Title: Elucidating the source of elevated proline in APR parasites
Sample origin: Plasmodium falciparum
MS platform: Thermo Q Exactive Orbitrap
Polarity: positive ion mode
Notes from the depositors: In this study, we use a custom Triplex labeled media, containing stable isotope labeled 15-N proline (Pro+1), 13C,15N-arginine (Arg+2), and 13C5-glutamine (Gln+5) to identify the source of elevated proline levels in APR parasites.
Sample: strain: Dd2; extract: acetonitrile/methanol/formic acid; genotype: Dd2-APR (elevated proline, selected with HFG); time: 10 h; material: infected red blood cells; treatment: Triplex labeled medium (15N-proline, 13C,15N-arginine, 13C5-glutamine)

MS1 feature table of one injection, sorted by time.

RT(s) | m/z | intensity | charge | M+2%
829 | 755.250 | 1.6e5 | - | -
829 | 765.457 | 1.9e5 | - | -
829 | 765.355 | 2.2e5 | - | -
829 | 722.431 | 1.6e5 | - | -
830 | 720.575 | 1.7e5 | - | -
830 | 721.003 | 2.9e5 | - | -
830 | 720.432 | 2.8e5 | - | -
830 | 765.505 | 2.1e5 | - | -
830 | 719.383 | 1.7e5 | - | -
830 | 755.001 | 2.3e5 | - | -
830 | 754.202 | 1.9e5 | - | -
830 | 687.823 | 1.6e5 | - | -
831 | 757.653 | 3.3e5 | - | -
831 | 756.546 | 4.8e5 | - | -
831 | 723.289 | 2.1e5 | - | -
831 | 720.671 | 2.4e5 | - | -
831 | 718.569 | 2.3e5 | - | -
831 | 719.002 | 1.7e5 | - | -
832 | 756.650 | 2.8e5 | - | -
832 | 720.579 | 2.7e5 | - | -
832 | 739.967 | 1.6e5 | - | -
832 | 720.718 | 2.1e5 | - | -
832 | 718.332 | 2.1e5 | - | -
832 | 754.552 | 2.1e5 | - | -
832 | 720.525 | 3.2e5 | - | -
832 | 719.814 | 2.0e5 | - | -
832 | 687.685 | 1.9e5 | - | -
832 | 754.353 | 1.5e5 | - | -
832 | 721.623 | 3.3e5 | - | -
832 | 719.144 | 2.7e5 | - | -
832 | 755.654 | 1.9e5 | - | -
832 | 752.759 | 1.8e5 | - | -
832 | 723.338 | 1.6e5 | - | -
832 | 718.715 | 1.6e5 | - | -
833 | 756.351 | 2.6e5 | - | -
833 | 719.287 | 2.2e5 | - | -
833 | 719.192 | 2.6e5 | - | -
834 | 719.098 | 2.1e5 | 3 | -
834 | 755.253 | 1.9e5 | - | -
834 | 658.787 | 2.4e5 | - | -
834 | 719.338 | 1.9e5 | - | -
834 | 719.862 | 1.6e5 | - | -
834 | 721.528 | 8.1e5 | - | -
834 | 755.000 | 2.6e5 | - | -
834 | 721.718 | 2.2e5 | - | -
834 | 120.081 | 1.8e5 | - | -
834 | 758.402 | 1.7e5 | - | -
834 | 754.153 | 1.7e5 | - | -
834 | 718.910 | 1.6e5 | - | -
835 | 688.777 | 4.4e5 | - | -
835 | 720.339 | 2.6e5 | - | -
835 | 720.714 | 1.9e5 | - | -
835 | 720.441 | 1.6e5 | - | -
835 | 687.867 | 1.6e5 | - | -
835 | 721.003 | 4.6e5 | - | -
835 | 753.702 | 1.9e5 | - | -
835 | 720.860 | 1.9e5 | - | -
835 | 759.405 | 1.7e5 | - | -
835 | 719.382 | 3.4e5 | - | -
835 | 718.570 | 2.5e5 | - | -
835 | 718.286 | 1.7e5 | - | -
835 | 722.335 | 1.6e5 | - | -
836 | 688.458 | 8.2e5 | - | -
836 | 719.238 | 2.6e5 | - | -
836 | 739.857 | 2.5e5 | 3 | -
836 | 753.652 | 2.1e5 | - | -
836 | 753.748 | 1.6e5 | - | -
836 | 688.368 | 6.2e5 | - | -
836 | 721.670 | 3.9e5 | - | -
836 | 687.827 | 3.0e5 | - | -
836 | 754.952 | 2.9e5 | - | -
836 | 753.600 | 2.6e5 | - | -
836 | 755.853 | 2.3e5 | - | -
836 | 707.198 | 1.9e5 | - | -
836 | 687.912 | 2.7e5 | - | -
836 | 717.859 | 2.2e5 | - | -
836 | 755.354 | 2.0e5 | 3 | -
836 | 755.650 | 1.9e5 | - | -
837 | 756.550 | 3.5e5 | - | -
837 | 754.351 | 2.0e5 | - | -
837 | 722.293 | 1.8e5 | - | -
837 | 631.254 | 1.6e5 | - | -
837 | 757.805 | 1.6e5 | - | -
837 | 756.101 | 1.6e5 | - | -
837 | 707.282 | 1.5e5 | - | -
837 | 756.501 | 4.1e5 | - | -
837 | 756.699 | 2.7e5 | - | -
837 | 740.077 | 2.4e5 | - | -
837 | 754.651 | 2.3e5 | - | -
837 | 687.725 | 1.7e5 | - | -
837 | 754.548 | 1.6e5 | - | -
837 | 688.641 | 9.3e5 | - | -
837 | 720.621 | 3.7e5 | - | -
837 | 720.576 | 3.2e5 | - | -
837 | 755.300 | 1.7e5 | - | -
837 | 658.874 | 1.5e5 | - | -
837 | 658.828 | 2.5e5 | - | -
837 | 754.495 | 1.7e5 | - | -
837 | 686.594 | 1.6e5 | - | -
838 | 720.430 | 3.9e5 | - | -
838 | 753.450 | 2.2e5 | - | -
838 | 757.503 | 1.0e6 | - | -
838 | 756.452 | 4.9e5 | - | -
838 | 720.385 | 3.2e5 | - | -
838 | 688.868 | 2.6e5 | - | -
838 | 755.404 | 1.9e5 | - | -
838 | 718.616 | 1.9e5 | - | -
838 | 754.802 | 1.9e5 | - | -
838 | 719.712 | 1.9e5 | - | -
838 | 717.762 | 1.8e5 | - | -
838 | 754.398 | 1.7e5 | - | -
838 | 717.908 | 1.6e5 | - | -
838 | 721.480 | 1.2e6 | - | -
838 | 721.098 | 1.0e6 | 3 | -
838 | 721.051 | 7.9e5 | - | -
838 | 719.146 | 2.6e5 | - | -
838 | 740.189 | 1.6e5 | - | -
838 | 688.595 | 9.3e5 | - | -
838 | 719.097 | 2.5e5 | - | -
839 | 718.431 | 1.9e5 | - | -
839 | 688.413 | 8.4e5 | - | -
839 | 688.504 | 7.6e5 | - | -
839 | 757.052 | 6.9e5 | 2 | -
839 | 755.149 | 2.9e5 | - | -
839 | 718.474 | 2.2e5 | - | -
839 | 718.335 | 2.1e5 | 3 | -
839 | 753.504 | 1.9e5 | - | -
839 | 687.734 | 1.7e5 | 2 | -
839 | 716.952 | 1.6e5 | - | -
839 | 753.542 | 1.6e5 | - | -
839 | 720.480 | 3.8e5 | - | -
839 | 722.241 | 2.2e5 | - | -
839 | 718.380 | 2.2e5 | - | -
839 | 755.252 | 2.0e5 | - | -
839 | 719.478 | 1.8e5 | - | -
840 | 688.732 | 4.8e5 | - | -
840 | 658.569 | 4.8e5 | - | -
840 | 757.002 | 4.0e5 | - | -
840 | 658.743 | 3.9e5 | - | -
840 | 754.503 | 3.9e5 | 2 | -
840 | 754.851 | 1.9e5 | - | -
840 | 707.032 | 1.9e5 | - | -
840 | 721.528 | 9.3e5 | - | -
840 | 658.656 | 4.6e5 | - | -
840 | 720.528 | 3.1e5 | - | -
840 | 658.483 | 2.5e5 | - | -
840 | 721.718 | 1.9e5 | - | -
840 | 722.385 | 1.6e5 | 1 | -
840 | 721.669 | 3.0e5 | - | -
840 | 755.853 | 2.0e5 | - | -
840 | 752.750 | 1.8e5 | - | -
840 | 717.817 | 1.7e5 | - | -
840 | 658.699 | 4.3e5 | - | -
840 | 658.526 | 3.9e5 | - | -
840 | 756.652 | 3.3e5 | - | -
840 | 754.100 | 1.8e5 | - | -
841 | 688.549 | 1.0e6 | - | -
841 | 721.575 | 5.5e5 | - | -
841 | 658.613 | 5.2e5 | - | -
841 | 755.102 | 3.9e5 | - | -
841 | 722.288 | 2.4e5 | - | -
841 | 687.776 | 2.0e5 | 2 | -
841 | 719.428 | 2.0e5 | - | -
841 | 720.337 | 1.8e5 | - | -
841 | 718.714 | 1.8e5 | - | -
841 | 717.144 | 1.7e5 | - | -
841 | 722.525 | 1.6e5 | - | -
841 | 720.862 | 1.6e5 | - | -
841 | 688.322 | 4.0e5 | - | -
841 | 720.716 | 2.5e5 | - | -
841 | 719.335 | 2.1e5 | - | -
841 | 757.752 | 1.8e5 | - | -
841 | 754.256 | 1.6e5 | 2 | -
841 | 756.601 | 4.5e5 | - | -
841 | 754.302 | 3.0e5 | - | -
841 | 720.292 | 2.5e5 | - | -
841 | 721.814 | 1.9e5 | - | -
841 | 754.601 | 1.9e5 | - | -
841 | 686.637 | 1.9e5 | - | -
841 | 755.750 | 1.8e5 | - | -
841 | 719.195 | 3.4e5 | - | -
841 | 755.500 | 2.8e5 | - | -
841 | 687.730 | 2.0e5 | - | -
841 | 755.652 | 1.6e5 | - | -
842 | 688.686 | 5.8e5 | - | -
842 | 720.379 | 3.3e5 | - | -
842 | 757.103 | 9.4e5 | - | -
842 | 756.403 | 4.8e5 | - | -
842 | 754.900 | 3.0e5 | - | -
842 | 718.621 | 2.8e5 | - | -
842 | 719.048 | 2.7e5 | - | -
842 | 756.252 | 2.4e5 | 2 | -
842 | 756.953 | 2.4e5 | - | -
842 | 688.913 | 1.8e5 | - | -
842 | 756.500 | 4.0e5 | - | -
842 | 754.451 | 2.3e5 | - | -
842 | 756.699 | 2.0e5 | - | -
843 | 719.144 | 4.1e5 | - | -
843 | 720.908 | 1.6e5 | - | -
843 | 755.354 | 1.6e5 | - | -
